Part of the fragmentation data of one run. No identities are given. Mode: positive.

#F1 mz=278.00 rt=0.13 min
m/z | 276.15 | 277.99
int | 110 | 999

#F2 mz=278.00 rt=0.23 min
m/z | 273.75 | 276.15 | 278.04 | 278.17
int | 239 | 122 | 999 | 177

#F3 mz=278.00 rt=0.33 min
m/z | 273.75 | 277.83 | 278.14
int | 323 | 999 | 852

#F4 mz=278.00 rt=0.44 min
m/z | 277.18 | 277.92 | 278.16 | 278.44
int | 629 | 999 | 96 | 15

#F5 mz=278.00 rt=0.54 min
m/z | 276.15 | 277.92 | 278.13
int | 74 | 999 | 59

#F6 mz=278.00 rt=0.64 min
m/z | 276.16 | 277.92 | 278.07 | 278.34
int | 148 | 999 | 48 | 8

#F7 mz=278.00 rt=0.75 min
m/z | 276.17 | 277.95 | 278.33
int | 43 | 999 | 6

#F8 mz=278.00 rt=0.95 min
m/z | 277.11 | 277.98 | 278.29
int | 537 | 999 | 89

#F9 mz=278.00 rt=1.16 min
m/z | 276.25 | 277.92 | 278.34
int | 187 | 999 | 109

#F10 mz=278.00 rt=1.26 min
m/z | 275.84 | 276.25 | 277.95
int | 218 | 254 | 999

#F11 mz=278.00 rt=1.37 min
m/z | 275.84 | 276.15 | 277.96 | 278.31
int | 210 | 139 | 999 | 112

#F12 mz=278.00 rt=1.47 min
m/z | 275.71 | 276.15 | 277.96 | 278.28
int | 32 | 142 | 999 | 135

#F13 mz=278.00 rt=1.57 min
m/z | 275.97 | 277.94 | 278.19
int | 193 | 999 | 125

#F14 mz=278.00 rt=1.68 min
m/z | 275.97 | 277.94 | 278.16
int | 134 | 999 | 85

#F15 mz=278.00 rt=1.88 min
m/z | 274.80 | 277.95 | 278.33
int | 82 | 999 | 37

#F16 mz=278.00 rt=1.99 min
m/z | 274.80 | 278.00 | 278.15
int | 70 | 999 | 73

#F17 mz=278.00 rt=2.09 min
m/z | 276.87 | 277.18 | 277.35 | 278.00 | 278.37
int | 206 | 83 | 40 | 999 | 84

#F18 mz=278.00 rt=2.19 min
m/z | 276.71 | 276.88 | 277.15 | 277.99 | 278.37
int | 68 | 58 | 29 | 999 | 106

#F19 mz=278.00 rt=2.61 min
m/z | 276.65 | 277.05 | 277.32 | 277.96 | 278.11
int | 41 | 999 | 23 | 508 | 89

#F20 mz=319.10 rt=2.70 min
m/z | 316.97 | 318.98
int | 562 | 999

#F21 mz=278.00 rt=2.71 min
m/z | 275.96 | 277.96 | 278.15
int | 740 | 999 | 108

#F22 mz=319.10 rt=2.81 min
m/z | 316.97 | 318.97 | 319.25
int | 583 | 999 | 28

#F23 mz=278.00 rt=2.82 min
m/z | 275.96 | 277.96 | 278.16
int | 515 | 999 | 61

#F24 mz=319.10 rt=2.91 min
m/z | 316.97 | 318.96 | 319.23
int | 659 | 999 | 62

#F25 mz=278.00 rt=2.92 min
m/z | 275.99 | 276.19 | 277.95
int | 113 | 121 | 999

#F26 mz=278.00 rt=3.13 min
m/z | 276.11 | 277.99 | 278.22
int | 231 | 999 | 131

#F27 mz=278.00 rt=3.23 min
m/z | 276.12 | 278.00 | 278.22
int | 250 | 999 | 220

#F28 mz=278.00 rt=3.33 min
m/z | 276.24 | 277.96 | 278.23
int | 93 | 999 | 198

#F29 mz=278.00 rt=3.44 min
m/z | 275.94 | 278.05
int | 23 | 999

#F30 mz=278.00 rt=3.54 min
m/z | 275.94 | 278.03
int | 11 | 999

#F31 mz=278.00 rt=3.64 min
m/z | 277.08 | 277.99 | 278.16
int | 564 | 999 | 133

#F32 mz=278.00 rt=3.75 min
m/z | 275.99 | 277.95
int | 328 | 999

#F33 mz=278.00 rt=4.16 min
m/z | 276.08 | 277.97 | 278.18
int | 717 | 999 | 121

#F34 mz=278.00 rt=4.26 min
m/z | 276.07 | 276.46 | 277.94 | 278.15 | 278.33
int | 578 | 39 | 999 | 216 | 74

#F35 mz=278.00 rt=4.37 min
m/z | 276.06 | 276.43 | 277.93 | 278.14 | 278.32
int | 134 | 38 | 999 | 107 | 78

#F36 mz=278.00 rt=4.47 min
m/z | 276.93 | 277.13 | 277.96 | 278.34
int | 400 | 105 | 999 | 42

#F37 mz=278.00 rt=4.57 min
m/z | 276.15 | 277.96 | 278.34
int | 62 | 999 | 38

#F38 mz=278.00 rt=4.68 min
m/z | 276.19 | 277.98
int | 229 | 999

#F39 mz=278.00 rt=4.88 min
m/z | 276.12 | 276.35 | 277.88 | 278.13 | 278.24
int | 351 | 117 | 999 | 209 | 64

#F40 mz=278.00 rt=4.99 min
m/z | 276.07 | 276.35 | 277.95
int | 149 | 88 | 999

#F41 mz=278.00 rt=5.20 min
m/z | 276.03 | 277.99 | 278.40
int | 580 | 999 | 288

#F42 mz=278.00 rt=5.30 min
m/z | 276.07 | 277.98 | 278.07 | 278.40
int | 691 | 999 | 105 | 317

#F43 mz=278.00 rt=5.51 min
m/z | 276.83 | 277.10 | 277.93 | 278.42
int | 28 | 367 | 999 | 28

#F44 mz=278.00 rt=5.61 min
m/z | 276.16 | 277.96 | 278.40
int | 77 | 999 | 208

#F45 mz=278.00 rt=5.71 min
m/z | 276.16 | 278.00 | 278.40
int | 105 | 999 | 248

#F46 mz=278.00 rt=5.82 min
m/z | 276.15 | 277.94 | 278.14
int | 82 | 999 | 174

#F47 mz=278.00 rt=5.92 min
m/z | 276.15 | 276.38 | 277.94
int | 80 | 48 | 999

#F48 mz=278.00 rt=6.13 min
m/z | 276.18 | 277.98 | 278.18 | 278.38
int | 128 | 999 | 244 | 234

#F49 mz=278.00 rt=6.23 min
m/z | 276.15 | 277.97 | 278.18
int | 153 | 999 | 219

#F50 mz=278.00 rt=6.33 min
m/z | 276.06 | 277.97 | 278.19
int | 77 | 999 | 21

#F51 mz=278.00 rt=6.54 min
m/z | 275.91 | 276.21 | 277.95 | 278.33
int | 123 | 34 | 999 | 9

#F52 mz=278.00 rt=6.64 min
m/z | 275.91 | 276.21 | 277.96 | 278.33
int | 120 | 33 | 999 | 9

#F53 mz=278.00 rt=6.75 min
m/z | 276.77 | 277.01 | 277.98
int | 226 | 164 | 999

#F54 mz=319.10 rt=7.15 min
m/z | 316.36 | 317.11 | 318.92
int | 226 | 40 | 999

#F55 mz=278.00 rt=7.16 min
m/z | 276.08 | 278.00 | 278.20
int | 133 | 999 | 45

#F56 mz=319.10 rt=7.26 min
m/z | 316.36 | 317.11 | 319.04
int | 306 | 54 | 999

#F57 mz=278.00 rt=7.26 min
m/z | 277.07 | 277.98 | 278.14 | 278.48
int | 284 | 999 | 127 | 41

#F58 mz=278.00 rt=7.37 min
m/z | 277.07 | 277.95 | 278.13 | 278.43
int | 700 | 999 | 241 | 55

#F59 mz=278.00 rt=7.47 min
m/z | 277.06 | 278.03 | 278.11
int | 634 | 999 | 128

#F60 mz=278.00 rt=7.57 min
m/z | 276.09 | 277.93 | 278.15
int | 138 | 999 | 569

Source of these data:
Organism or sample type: Heteropterys umbellata
MS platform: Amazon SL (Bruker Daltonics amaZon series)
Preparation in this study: Dried plant material extracted with 80% ethanol. Phenomenex C18 Luna column (250x4.6 mm, 5 um), Bruker Amazon SL ion trap, ESI positive, MRM with diclofenac internal standard.
This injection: method: LC-MS/MS MRM positive mode, ion trap; extract: 80% ethanol; material: leaves
Project: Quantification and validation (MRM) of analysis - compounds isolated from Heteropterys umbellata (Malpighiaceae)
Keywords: Malpighiaceae, Plants, Heteropterys umbellata, Quantification, MRM
